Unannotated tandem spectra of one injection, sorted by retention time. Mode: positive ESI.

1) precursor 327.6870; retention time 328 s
97.099 7
131.003 8
149.008 7
149.125 7
183.078 7
184.073 22
214.036 8
214.944 9
254.997 7
281.889 7
286.014 6
289.149 8
290.924 7
291.129 8
291.173 34
299.671 23
319.186 7
327.688 100

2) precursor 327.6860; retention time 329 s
104.106 13
131.012 14
154.936 21
158.042 15
167.046 19
184.073 23
203.024 14
228.983 18
246.948 12
273.168 12
289.827 19
290.913 13
291.170 38
299.676 39
300.176 14
309.012 14
312.035 14
327.690 100

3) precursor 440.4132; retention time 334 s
104.107 14
119.011 10
230.092 14
249.007 10
263.189 11
283.260 40
293.944 9
330.978 10
338.206 11
340.325 100
340.940 11
341.327 16
357.987 12
360.330 8
368.750 15
383.661 8
386.924 9
440.415 75

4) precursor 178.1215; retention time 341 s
112.990 4
119.069 3
130.975 5
131.001 5
137.019 6
149.013 5
153.935 4
161.000 5
167.028 5
173.948 3
178.120 100

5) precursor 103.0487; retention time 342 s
79.017 29
88.023 100
97.028 39
100.035 4

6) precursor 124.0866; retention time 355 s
79.019 18
84.960 7
88.023 6
89.018 9
99.023 8
124.088 100

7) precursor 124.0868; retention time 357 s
97.061 10
100.030 14
105.052 11
124.085 100

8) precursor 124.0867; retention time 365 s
84.957 5
89.022 7
100.030 7
112.013 7
124.085 100

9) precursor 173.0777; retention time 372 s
130.061 9
130.998 3
144.001 4
149.940 16
150.011 3
151.990 3
152.178 2
155.973 4
167.951 6
168.979 3
173.078 100

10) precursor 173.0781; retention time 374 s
121.956 3
128.918 4
131.929 3
133.096 4
133.926 4
140.004 4
149.943 13
151.951 3
167.947 3
173.077 100

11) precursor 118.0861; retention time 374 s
98.510 14
118.086 100

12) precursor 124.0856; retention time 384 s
79.016 6
100.032 13
102.969 12
113.891 3
113.965 7
115.965 4
124.087 100

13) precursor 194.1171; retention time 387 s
88.045 10
89.060 11
109.073 12
131.930 9
134.889 12
139.074 6
147.080 14
149.010 5
156.949 12
170.916 10
170.985 11
172.066 13
194.115 100

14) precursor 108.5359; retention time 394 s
87.002 31
97.508 15
98.512 100
100.202 12
104.525 18

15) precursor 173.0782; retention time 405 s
125.963 8
125.988 8
131.993 11
142.948 8
149.939 15
173.076 100

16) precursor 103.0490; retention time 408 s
79.015 34
88.022 100
97.027 49
103.049 4

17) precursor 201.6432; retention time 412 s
82.945 21
118.008 33
152.035 24
161.115 20
169.797 36
170.038 20
179.126 100
185.071 16
188.054 25
188.131 59
189.139 27
190.129 11
191.058 50
199.137 30
200.086 20

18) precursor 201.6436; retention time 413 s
97.027 41
134.975 28
170.126 58
178.849 22
179.124 100
183.148 46
188.141 72
190.136 54
194.131 41
195.027 48
198.078 32
199.139 36

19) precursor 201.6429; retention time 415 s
115.970 82
156.098 88
159.945 100
179.002 55
179.030 61
179.134 85
181.130 36
188.132 85
194.862 97

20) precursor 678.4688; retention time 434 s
124.998 8
184.073 100
185.075 6
332.831 2
340.790 5
382.911 3
415.141 3
433.780 2
465.830 3
487.249 2
512.824 3
531.614 3
536.342 3
550.323 3
619.775 3
621.712 2
643.913 3
678.475 50

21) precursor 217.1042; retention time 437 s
134.883 5
136.925 6
149.012 6
169.994 14
174.900 3
195.022 10
212.989 12
217.107 100

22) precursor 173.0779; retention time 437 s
130.062 12
131.928 3
149.943 14
150.013 4
173.078 100

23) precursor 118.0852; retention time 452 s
100.991 5
118.086 100

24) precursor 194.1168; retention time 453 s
83.023 9
123.010 10
128.964 8
135.041 17
153.101 10
153.939 7
154.969 13
177.017 17
188.953 10
188.992 9
189.942 4
194.115 100

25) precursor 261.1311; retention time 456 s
127.074 65
137.033 85
149.015 81
184.957 100
223.051 73
254.908 77

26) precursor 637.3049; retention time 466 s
80.940 10
128.952 10
147.109 10
193.028 13
239.049 15
297.246 10
317.807 9
337.014 13
368.885 9
393.076 14
428.162 16
525.168 22
526.161 9
581.251 79
582.243 45
583.253 9
584.583 12
637.311 100

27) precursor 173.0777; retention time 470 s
131.027 6
139.983 6
149.940 12
167.947 6
173.078 100

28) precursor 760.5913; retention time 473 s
184.073 100
185.071 6
318.903 2
363.765 3
402.820 2
433.860 2
552.341 2
617.082 2
617.782 2
654.883 2
659.306 3
684.946 2
694.835 2
756.557 2
758.436 3
758.568 9
758.799 2
760.586 24

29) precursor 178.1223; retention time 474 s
119.051 14
147.964 10
153.934 10
155.053 18
160.085 5
167.026 15
178.124 100

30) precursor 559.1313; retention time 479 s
140.995 7
195.050 5
198.852 5
215.183 6
258.999 5
263.917 7
284.856 6
331.336 9
355.074 7
357.073 8
359.070 6
373.105 5
410.791 5
421.771 6
433.739 7
517.048 9
522.357 7
559.130 100

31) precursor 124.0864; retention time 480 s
100.032 5
124.085 100

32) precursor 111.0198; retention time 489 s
87.097 14
88.005 52
88.023 17
96.009 41
97.008 81
97.029 41
98.004 17
99.016 12
100.015 12
106.015 18
107.011 14
109.018 100

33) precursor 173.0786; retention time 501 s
130.062 7
143.964 7
149.941 3
151.919 3
151.989 6
171.058 5
173.080 100

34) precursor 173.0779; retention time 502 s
114.074 8
127.967 8
132.083 8
148.975 8
173.077 100

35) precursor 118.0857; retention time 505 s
76.931 4
118.087 100

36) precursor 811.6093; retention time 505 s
124.999 3
184.073 100
185.073 10
186.077 3
807.570 7
808.582 11
809.594 6
811.598 11

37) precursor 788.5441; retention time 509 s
124.998 4
184.073 100
185.076 8
784.575 5
785.584 4
786.607 21
788.542 37

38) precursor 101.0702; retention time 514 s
89.002 20
98.006 25
98.508 10
101.068 100

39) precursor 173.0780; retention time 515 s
99.114 20
126.970 12
149.941 12
153.948 6
154.969 9
163.971 12
165.977 15
173.077 100

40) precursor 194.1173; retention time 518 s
89.059 16
109.935 11
133.927 5
135.043 49
194.119 100

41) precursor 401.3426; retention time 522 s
80.946 45
84.088 37
109.104 50
135.113 52
175.110 41
175.137 89
184.058 43
185.079 43
202.195 61
283.116 61
285.250 37
298.230 54
303.270 50
316.877 43
342.019 39
383.323 48
388.784 70
399.274 100

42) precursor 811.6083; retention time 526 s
86.096 2
125.000 3
146.983 2
184.073 100
185.076 5
807.573 3
808.581 12
809.589 6

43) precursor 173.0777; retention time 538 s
103.052 9
130.059 15
150.023 11
168.940 7
173.079 100

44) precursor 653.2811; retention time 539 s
147.114 6
184.892 9
185.050 7
216.917 7
228.196 7
239.049 7
273.033 11
302.154 8
353.004 11
381.051 8
408.921 7
409.061 9
541.154 11
597.216 45
598.236 24
650.449 9
651.362 7
653.279 100

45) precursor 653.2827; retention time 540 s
166.993 9
181.082 7
186.073 7
191.050 7
225.058 7
274.039 6
285.147 6
352.887 9
385.841 11
494.224 8
541.085 8
541.152 19
597.182 8
597.223 32
598.232 12
615.286 7
650.490 8
653.283 100

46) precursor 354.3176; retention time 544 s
97.101 9
117.077 12
131.090 9
135.084 22
142.928 10
147.085 9
153.125 11
175.114 8
182.045 10
217.203 10
251.282 9
274.109 15
308.955 15
313.298 15
331.301 100
332.313 14
345.926 9
354.320 71

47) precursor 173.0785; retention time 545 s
76.042 8
88.075 9
130.056 11
148.975 6
158.108 12
173.076 100

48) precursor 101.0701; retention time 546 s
89.000 13
101.069 100

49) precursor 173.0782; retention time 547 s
131.060 8
148.947 6
148.991 5
173.077 100

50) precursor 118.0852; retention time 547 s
75.935 9
118.086 100

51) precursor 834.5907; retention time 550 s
86.096 4
124.999 7
146.981 3
167.081 2
184.074 100
185.051 2
185.078 8
221.964 2
478.333 3
626.522 3
648.506 3
649.498 3
766.143 3
773.495 2
780.560 4
832.575 15
834.601 21

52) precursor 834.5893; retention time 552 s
86.095 2
146.978 3
184.074 100
185.072 6
396.193 2
649.518 3
663.355 2
773.500 4
780.555 3
832.575 8
834.587 21

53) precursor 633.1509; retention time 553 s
240.113 6
285.029 6
299.035 6
299.068 8
301.060 5
338.794 6
340.193 6
351.261 11
355.220 5
356.067 5
357.104 8
361.036 6
373.094 14
398.876 5
447.112 5
470.290 7
502.337 5
633.147 100

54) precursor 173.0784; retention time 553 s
92.966 7
113.092 7
113.933 4
145.981 4
149.938 6
173.078 100

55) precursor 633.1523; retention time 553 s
115.070 3
164.025 3
209.021 4
226.044 3
226.956 4
273.861 4
300.057 5
354.092 4
359.061 4
368.448 4
371.111 5
471.683 3
576.938 3
595.266 4
629.763 5
630.452 3
630.843 4
633.147 100

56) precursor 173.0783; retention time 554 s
131.063 4
171.040 7
173.078 100

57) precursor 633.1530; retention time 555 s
223.071 6
236.128 4
275.026 4
284.044 5
297.084 6
356.078 4
371.105 10
373.106 8
376.051 4
384.004 6
390.106 4
403.773 4
433.283 5
534.010 5
607.843 4
630.450 9
631.415 4
633.147 100

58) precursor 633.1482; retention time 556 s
184.076 3
226.050 7
227.039 3
287.011 3
357.078 3
360.677 3
361.086 6
374.087 4
422.773 4
461.813 3
541.075 3
543.640 3
571.404 3
589.944 3
613.001 3
616.220 4
630.457 8
633.154 100

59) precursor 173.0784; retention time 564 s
103.046 9
130.064 22
132.069 11
132.097 9
148.943 13
173.080 100

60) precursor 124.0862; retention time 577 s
113.964 3
124.086 100

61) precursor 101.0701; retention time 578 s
98.009 8
101.070 100

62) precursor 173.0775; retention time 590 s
127.078 8
130.062 5
149.944 4
171.096 6
173.078 100

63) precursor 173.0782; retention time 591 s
130.063 6
131.064 6
149.077 7
173.076 100

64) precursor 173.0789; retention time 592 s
129.857 8
130.059 12
130.134 4
143.958 5
154.130 3
154.962 5
155.964 7
173.076 100

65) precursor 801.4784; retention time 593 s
125.000 5
146.985 5
184.074 84
185.077 8
221.116 5
241.958 4
383.247 4
405.225 12
603.348 11
745.476 11
779.471 6
780.512 9
780.558 7
780.610 5
797.523 9
798.558 14
799.566 7
801.477 100

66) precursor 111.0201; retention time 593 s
78.998 34
88.005 87
97.008 100
100.010 49
105.994 15
107.014 27
109.018 71

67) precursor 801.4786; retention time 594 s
125.003 5
146.982 6
181.123 7
184.072 100
185.079 4
199.128 6
200.135 3
221.119 4
419.250 8
603.345 10
745.462 6
779.495 3
780.492 5
780.542 4
797.515 6
798.568 14
799.547 6
801.479 81

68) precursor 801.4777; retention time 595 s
184.074 100
185.077 4
199.131 7
200.146 4
207.105 5
221.127 5
405.221 4
603.352 5
623.512 5
740.653 5
780.541 5
781.507 7
781.566 5
782.579 4
798.474 4
798.549 12
799.574 6
801.473 56

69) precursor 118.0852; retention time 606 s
104.939 9
118.085 100

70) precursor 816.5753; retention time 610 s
124.998 6
184.073 100
185.076 7
812.574 2
812.630 3
813.620 4
813.689 19
814.540 2
814.629 3
814.685 6
816.574 15

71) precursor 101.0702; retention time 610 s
98.006 4
101.069 100

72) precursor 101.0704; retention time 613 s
89.002 9
101.070 100

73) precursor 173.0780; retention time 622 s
111.053 5
130.054 8
160.097 4
169.946 4
173.080 100

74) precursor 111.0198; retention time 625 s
78.998 14
87.002 14
97.010 100
98.007 39
99.004 15
100.012 25
106.014 57
107.012 17
108.875 11
109.017 45
111.021 19

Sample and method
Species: Mus musculus
Acquired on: maXis
Health: autism spectrum disorder model
Project: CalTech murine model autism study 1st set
